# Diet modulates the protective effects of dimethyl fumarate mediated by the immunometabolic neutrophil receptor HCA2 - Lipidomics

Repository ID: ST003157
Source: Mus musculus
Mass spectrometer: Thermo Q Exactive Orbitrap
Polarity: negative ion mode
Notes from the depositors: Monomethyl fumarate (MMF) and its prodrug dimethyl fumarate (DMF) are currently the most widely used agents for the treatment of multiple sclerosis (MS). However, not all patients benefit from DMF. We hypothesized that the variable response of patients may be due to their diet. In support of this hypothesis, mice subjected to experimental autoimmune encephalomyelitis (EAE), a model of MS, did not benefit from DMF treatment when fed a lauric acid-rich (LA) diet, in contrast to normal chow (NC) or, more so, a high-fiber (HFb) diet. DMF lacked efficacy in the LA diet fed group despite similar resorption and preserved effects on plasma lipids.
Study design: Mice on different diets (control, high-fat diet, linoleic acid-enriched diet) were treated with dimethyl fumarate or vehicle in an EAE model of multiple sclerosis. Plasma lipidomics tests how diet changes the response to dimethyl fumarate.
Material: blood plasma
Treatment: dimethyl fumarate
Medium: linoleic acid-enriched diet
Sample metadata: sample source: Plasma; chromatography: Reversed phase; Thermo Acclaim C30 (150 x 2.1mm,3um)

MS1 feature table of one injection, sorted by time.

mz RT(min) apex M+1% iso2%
740.684 18.90 4.0e4 51 -
505.503 18.92 2.2e5 39 -
754.699 18.92 7.5e4 54 -
708.693 18.92 7.0e4 49 -
573.491 18.92 5.4e4 39 -
1049.406 18.92 3.9e4 - -
738.705 18.98 2.6e5 53 11
784.711 18.98 1.2e5 50 -
774.682 18.98 6.0e4 50 -
706.678 18.98 4.8e4 54 -
722.673 19.03 2.6e5 52 -
676.667 19.03 1.2e5 55 -
712.645 19.03 8.2e4 55 37
739.664 19.03 7.3e4 - -
1016.814 19.07 3.4e5 67 -
676.401 19.07 2.4e5 44 34
686.430 19.07 2.1e5 39 12
648.370 19.07 1.7e5 37 36
658.399 19.07 1.4e5 44 -
704.433 19.07 1.2e5 50 39
714.462 19.07 1.1e5 48 -
732.464 19.07 7.9e4 47 35
742.494 19.07 7.1e4 - -
1084.801 19.07 6.9e4 76 -
1164.964 19.07 6.5e4 73 32
1136.931 19.07 6.1e4 89 42
1108.900 19.07 5.4e4 85 39
700.483 19.07 5.2e4 45 -
700.447 19.07 4.4e4 42 -
760.496 19.07 4.4e4 50 -
672.416 19.07 4.2e4 - -
638.341 19.07 4.1e4 - -
1152.791 19.07 4.0e4 - -
770.524 19.07 4.0e4 - -
1192.995 19.07 3.8e4 102 -
1126.906 19.07 3.8e4 95 71
1040.812 19.11 1.6e5 74 -
1039.803 19.11 5.2e4 - -
731.605 19.11 4.5e4 63 -
1108.799 19.11 3.8e4 52 -
887.706 19.14 7.1e4 62 -
902.730 19.16 5.3e4 62 -
820.748 19.24 1.1e5 52 -
1042.828 19.24 9.8e4 67 -
846.763 19.24 8.9e4 56 -
918.724 19.24 6.1e4 56 21
1018.825 19.27 1.3e5 - -
724.689 19.31 2.3e5 51 13
966.795 19.31 1.5e5 68 -
678.682 19.31 9.6e4 51 -
714.660 19.31 7.3e4 49 32
741.679 19.31 6.5e4 52 -
708.693 19.33 4.5e4 58 -
768.715 19.36 2.0e5 53 15
722.709 19.36 1.7e5 48 10
992.813 19.36 7.9e4 70 -
758.686 19.36 7.2e4 56 34
785.705 19.36 5.9e4 55 -
752.719 19.39 1.2e5 43 -
794.731 19.39 8.7e4 52 -
822.762 19.39 5.9e4 56 -
1064.879 19.39 5.8e4 71 30
798.725 19.39 5.5e4 56 -
720.693 19.42 9.8e4 50 -
1013.834 19.42 9.3e4 68 24
1039.853 19.42 7.5e4 71 30
766.699 19.42 5.7e4 - -
1038.864 19.42 5.3e4 - -
999.729 19.44 3.0e5 68 24
1090.894 19.44 4.0e4 88 -
968.806 19.49 5.6e4 53 -
1019.831 19.57 7.0e4 - -
361.164 19.61 6.9e5 23 -
1117.895 19.61 4.0e4 72 -
994.822 19.61 3.9e4 60 -
519.151 19.61 3.8e4 - -
602.916 19.66 5.0e5 12 4
452.924 19.66 4.1e5 8 -
534.928 19.66 4.0e5 12 -
316.949 19.66 1.9e5 - -
384.936 19.66 1.9e5 8 -
466.940 19.66 1.7e5 - -
378.154 19.66 1.4e5 - -
564.939 19.66 8.5e4 - -
548.944 19.66 7.2e4 - -
512.880 19.66 6.9e4 - -
496.951 19.66 5.5e4 - -
398.952 19.66 4.2e4 - -
330.964 19.66 3.9e4 - -
656.889 19.70 8.7e5 11 -
724.877 19.70 6.2e5 - -
670.904 19.70 3.7e5 - -
738.892 19.70 3.0e5 15 -
605.891 19.70 1.3e5 15 -
537.903 19.70 1.3e5 - -
673.879 19.70 1.1e5 - -
698.876 19.70 8.9e4 - -
738.701 19.70 8.0e4 47 -
648.857 19.70 7.4e4 - -
700.915 19.70 6.8e4 - -
626.878 19.70 5.8e4 - -
619.907 19.70 5.2e4 - -
712.893 19.70 4.8e4 - -
694.867 19.70 4.8e4 - -
762.855 19.70 4.7e4 - -
604.874 19.70 4.4e4 - -
551.919 19.70 4.3e4 - -
704.820 19.70 4.0e4 - -
905.068 19.70 4.0e4 - -
1214.808 19.70 3.8e4 - -
687.894 19.70 3.8e4 - -
792.864 19.75 3.9e5 16 -
860.852 19.75 2.7e5 17 7
928.841 19.75 2.0e5 16 -
996.828 19.75 1.4e5 - -
942.856 19.75 1.4e5 - -
850.824 19.75 1.0e5 17 39
1044.842 19.75 8.3e4 57 -
741.867 19.75 7.9e4 - -
796.851 19.75 7.5e4 - -
782.729 19.75 7.4e4 55 -
864.840 19.75 6.6e4 - -
766.864 19.75 6.5e4 24 -
932.828 19.75 6.5e4 18 30
736.723 19.75 6.4e4 41 -
784.833 19.75 5.7e4 - -
809.855 19.75 5.2e4 40 -
834.853 19.75 5.2e4 - -
768.903 19.75 4.6e4 - -
1054.787 19.75 4.5e4 - -
945.830 19.75 4.3e4 - -
830.844 19.75 4.2e4 - -
884.822 19.75 4.1e4 - -
836.892 19.75 4.0e4 43 -
898.832 19.75 3.8e4 - -
840.796 19.75 3.7e4 - -
862.690 19.79 1.5e5 68 22
1064.816 19.79 8.4e4 - -
956.874 19.79 4.5e4 - -
877.843 19.79 4.5e4 - -
848.868 19.79 3.9e4 - -
902.842 19.79 3.7e4 - -
676.400 19.82 2.3e5 49 40
686.429 19.82 1.9e5 42 -
704.432 19.82 1.4e5 41 36
714.461 19.82 1.2e5 47 -
648.369 19.82 1.0e5 44 36
658.398 19.82 8.4e4 37 -
732.464 19.82 7.6e4 52 -
742.493 19.82 7.6e4 40 -
666.372 19.82 5.9e4 51 70
750.704 19.82 5.1e4 - -
760.495 19.82 4.6e4 - -
700.447 19.82 4.0e4 - -
1136.931 19.86 3.8e4 - -
533.533 19.91 1.7e5 - -
874.795 19.96 1.2e5 61 -
1160.896 19.96 9.4e4 77 -
994.829 19.96 6.2e4 66 -
1082.881 19.96 5.5e4 - -
1132.804 19.96 4.9e4 - -
1092.908 20.00 3.5e5 74 -
1109.899 20.00 4.9e4 73 -
752.718 20.05 2.6e5 50 -
1066.893 20.05 1.6e5 86 -
1118.925 20.05 9.2e4 - -
706.712 20.05 8.2e4 - -
742.690 20.05 6.0e4 - -
1134.882 20.05 3.8e4 - -
796.745 20.09 1.8e5 - -
750.739 20.09 1.3e5 - -
850.790 20.09 5.2e4 - -
938.845 20.13 5.5e4 58 -
972.867 20.13 4.2e4 - -
997.835 20.13 3.9e4 - -
1119.911 20.17 2.0e5 77 -
1094.900 20.17 1.4e5 40 14
1187.898 20.17 6.4e4 67 30
894.813 20.17 4.7e4 60 -
892.843 20.17 4.1e4 60 -
438.099 20.26 3.9e4 - -
1080.904 20.31 9.5e4 81 -
1002.854 20.31 7.4e4 81 -
766.731 20.35 7.7e4 - -
379.157 20.35 5.3e4 - -
1145.924 20.35 3.7e4 74 -
578.870 20.40 2.7e5 10 34
510.882 20.40 2.2e5 7 -
1390.053 20.40 1.0e5 74 38
592.886 20.40 1.0e5 - -
630.887 20.40 9.4e4 - -
616.930 20.40 9.0e4 - -
968.823 20.40 8.4e4 - -
701.103 20.40 7.6e4 26 -
524.898 20.40 6.3e4 - -
562.899 20.40 6.2e4 - -
810.758 20.40 5.4e4 - -
442.895 20.40 5.3e4 - -
469.914 20.40 4.1e4 - -
662.871 20.40 3.9e4 - -
978.852 20.44 4.7e5 69 -
646.858 20.44 2.4e5 11 31
850.821 20.44 1.2e5 16 30
902.820 20.44 1.0e5 58 -
632.926 20.44 9.7e4 - -
698.875 20.44 9.1e4 - -
660.874 20.44 9.0e4 - -
796.849 20.44 8.3e4 - -
684.918 20.44 8.2e4 - -
995.843 20.44 7.0e4 - -
752.906 20.44 7.0e4 - -
932.824 20.44 6.8e4 - -
820.893 20.44 6.6e4 - -
671.907 20.44 4.9e4 31 -
1110.909 20.44 4.7e4 100 76
1146.817 20.44 4.1e4 - -
646.941 20.44 3.8e4 - -
792.862 20.49 4.0e5 16 6
928.837 20.49 3.3e5 33 -
860.850 20.49 2.7e5 15 -
806.878 20.49 2.3e5 18 -
952.838 20.49 1.8e5 62 -
874.866 20.49 1.7e5 18 -
782.833 20.49 1.6e5 13 35
918.809 20.49 1.1e5 38 36
725.879 20.49 7.7e4 - -
1078.829 20.49 7.2e4 - -
986.796 20.49 6.8e4 - -
1107.909 20.49 6.6e4 61 31
766.862 20.49 6.0e4 - -
768.901 20.49 5.4e4 - -
970.827 20.49 5.3e4 - -
1000.812 20.49 5.2e4 - -
809.852 20.49 5.2e4 - -
704.817 20.49 4.5e4 - -
568.841 20.49 4.5e4 - -
1401.982 20.49 4.4e4 71 -
905.065 20.49 4.3e4 - -
593.590 20.49 4.1e4 50 -
780.878 20.49 4.0e4 - -
954.852 20.53 2.0e5 60 -
714.846 20.53 1.9e5 12 33
876.803 20.53 1.5e5 60 -
673.877 20.53 8.7e4 24 -
741.865 20.53 6.8e4 33 -
700.913 20.53 6.4e4 - -
945.828 20.53 6.1e4 - -
769.090 20.53 5.8e4 - -
837.078 20.53 5.4e4 32 -
834.851 20.53 4.9e4 - -
888.882 20.53 4.9e4 - -
1427.996 20.53 4.7e4 90 -
658.892 20.53 4.4e4 - -
944.819 20.53 4.4e4 - -
1454.009 20.53 4.3e4 66 -
971.844 20.53 4.0e4 - -
850.904 20.53 3.7e4 - -
942.854 20.58 1.6e5 - -
728.861 20.58 9.7e4 - -
878.817 20.58 8.8e4 58 -
1529.847 20.58 7.5e4 74 -
864.838 20.58 7.0e4 - -
1597.835 20.58 6.0e4 63 -
1024.858 20.58 4.6e4 - -
636.830 20.58 4.5e4 - -
836.889 20.58 4.1e4 - -
714.929 20.58 4.1e4 - -
1189.911 20.62 2.6e5 75 -
1257.897 20.62 1.8e5 62 27
561.562 20.62 1.4e5 - -
780.747 20.62 1.3e5 - -
1325.885 20.62 1.2e5 73 32
1393.872 20.62 1.0e5 72 37
1461.859 20.62 8.9e4 81 36
922.845 20.62 8.0e4 65 -
1299.867 20.62 7.0e4 56 -
920.869 20.62 4.7e4 75 -
998.879 20.62 4.5e4 80 -
992.889 20.62 4.5e4 - -
1367.854 20.62 4.4e4 101 -
1121.923 20.67 8.9e5 75 -
1163.895 20.67 1.7e5 65 26
948.862 20.67 1.0e5 68 -
1231.881 20.67 9.0e4 75 27
1034.851 20.67 4.7e4 - -
731.693 20.67 4.3e4 - -
974.877 20.67 4.3e4 67 -
1095.907 20.72 6.1e5 72 27
293.176 20.72 2.2e5 18 -
1069.890 20.72 8.5e4 77 24
916.835 20.72 5.5e4 59 -
890.818 20.72 4.4e4 61 -
1147.938 20.72 3.8e4 55 -
361.163 20.77 8.2e5 21 3
1053.886 20.77 2.3e5 75 33
1004.866 20.77 8.2e4 97 -
892.834 20.77 5.7e4 - -
901.751 20.77 4.0e4 - -
1430.010 20.81 6.9e4 79 -
936.862 20.81 6.0e4 65 -
943.855 20.81 5.5e4 - -
1403.995 20.81 4.5e4 79 44
428.069 20.81 4.1e4 - -
930.851 20.85 3.2e5 68 -
1456.024 20.85 4.8e4 92 -
980.866 20.89 4.9e5 68 28
904.835 20.89 2.1e5 63 -
565.127 20.89 1.0e5 23 -
970.835 20.89 5.7e4 74 -
962.875 20.89 4.9e4 63 -
921.826 20.89 4.5e4 - -
409.311 20.89 4.0e4 36 -
393.172 20.89 3.9e4 - -
588.898 20.94 9.5e5 11 -
656.886 20.94 5.3e5 11 -
602.914 20.94 4.1e5 - -
724.874 20.94 3.3e5 - -
670.902 20.94 2.5e5 - -
578.870 20.94 2.2e5 - -
325.185 20.94 2.0e5 - -
792.861 20.94 2.0e5 - -
510.882 20.94 1.9e5 - -
738.889 20.94 1.8e5 - -
646.857 20.94 1.6e5 - -
378.154 20.94 1.5e5 - -
906.849 20.94 1.5e5 53 23
384.935 20.94 1.3e5 - -
806.877 20.94 1.2e5 - -
714.845 20.94 1.1e5 - -
497.139 20.94 1.1e5 - -
429.151 20.94 9.5e4 22 -
633.114 20.94 9.0e4 27 -
537.901 20.94 8.8e4 - -
616.930 20.94 7.8e4 - -
592.885 20.94 7.7e4 - -
564.937 20.94 7.7e4 - -
701.102 20.94 7.2e4 - -
782.833 20.94 7.2e4 - -
660.873 20.94 6.8e4 - -
632.925 20.94 6.6e4 - -
580.867 20.94 6.4e4 - -
512.878 20.94 6.2e4 - -
524.897 20.94 6.0e4 - -
630.887 20.94 5.9e4 - -
684.917 20.94 5.8e4 - -
496.950 20.94 5.5e4 - -
1177.910 20.94 5.4e4 73 26
968.864 20.94 5.2e4 - -
698.874 20.94 5.1e4 - -
947.841 20.94 5.0e4 - -
837.077 20.94 4.8e4 - -
946.837 20.94 4.6e4 - -
752.905 20.94 4.6e4 - -
920.819 20.94 4.5e4 - -
648.855 20.94 4.5e4 - -
351.135 20.94 4.4e4 - -
562.899 20.94 4.0e4 - -
1245.895 20.94 3.8e4 62 -
522.915 20.94 3.8e4 - -
956.866 20.99 3.7e5 62 -
1109.922 20.99 1.8e5 75 -
950.877 20.99 1.2e5 60 24
894.799 20.99 7.1e4 61 -
621.620 20.99 5.3e4 48 -
1006.881 20.99 4.9e4 84 -
297.153 20.99 4.0e4 - -
1020.920 20.99 4.0e4 - -
918.850 21.03 1.5e5 62 -
944.865 21.03 1.4e5 67 -
976.892 21.03 9.3e4 59 -
1083.905 21.03 5.3e4 77 24
785.740 21.03 4.5e4 - -
903.766 21.08 2.1e5 60 23
589.593 21.08 1.2e5 45 -
929.782 21.08 1.1e5 59 -
352.853 21.08 8.1e4 - -
366.869 21.08 7.6e4 - -
438.098 21.08 6.9e4 - -
759.723 21.08 5.3e4 54 -
366.905 21.08 4.7e4 - -
420.841 21.08 4.5e4 - -
434.856 21.08 4.0e4 - -
1149.951 21.12 5.2e4 75 -
1123.936 21.17 7.2e5 72 28
1418.100 21.17 1.9e5 103 54
1191.923 21.17 1.3e5 78 34
964.891 21.17 6.1e4 68 22
1486.086 21.17 4.4e4 102 48
635.635 21.17 3.7e4 45 -
958.881 21.21 3.3e5 66 -
932.865 21.21 3.3e5 59 -
1097.920 21.21 1.7e5 72 28
978.907 21.30 9.3e4 65 22
946.881 21.34 9.4e4 65 -
649.651 21.34 5.3e4 46 -
1004.922 21.34 4.8e4 68 -
957.813 21.34 4.2e4 - -
948.896 21.39 1.1e5 63 20
992.923 21.39 6.4e4 58 24
378.153 21.39 5.3e4 - -
